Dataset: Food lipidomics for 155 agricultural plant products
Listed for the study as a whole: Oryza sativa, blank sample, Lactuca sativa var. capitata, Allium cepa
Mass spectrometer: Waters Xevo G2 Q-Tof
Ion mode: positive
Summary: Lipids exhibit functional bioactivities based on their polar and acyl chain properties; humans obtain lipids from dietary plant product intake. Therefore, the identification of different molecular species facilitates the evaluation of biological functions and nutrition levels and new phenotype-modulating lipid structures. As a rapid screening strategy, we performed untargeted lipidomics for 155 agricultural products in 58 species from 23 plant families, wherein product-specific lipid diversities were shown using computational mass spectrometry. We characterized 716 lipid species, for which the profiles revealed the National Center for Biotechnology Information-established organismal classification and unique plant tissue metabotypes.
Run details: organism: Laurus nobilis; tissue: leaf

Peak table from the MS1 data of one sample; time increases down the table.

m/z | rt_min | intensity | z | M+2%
1113.833 | 11.74 | 3.4e3 | - | -
1064.996 | 11.76 | 8.3e3 | 1 | 13
1022.960 | 11.77 | 7.4e4 | 1 | 31
1111.832 | 11.77 | 3.1e3 | 1 | -
1063.986 | 11.79 | 6.6e3 | - | -
1048.976 | 11.81 | 4.3e4 | 1 | 37
1090.002 | 11.81 | 3.6e3 | - | -
1091.011 | 11.84 | 4.2e3 | 1 | -
1025.976 | 12.01 | 6.8e3 | - | -
1024.974 | 12.02 | 9.2e3 | - | -
1062.991 | 12.03 | 6.0e3 | - | -
1026.979 | 12.03 | 2.7e3 | 1 | -
1063.993 | 12.04 | 6.7e3 | 1 | -
1050.990 | 12.06 | 5.2e3 | 1 | 39
1050.986 | 12.52 | 6.3e3 | 1 | 37
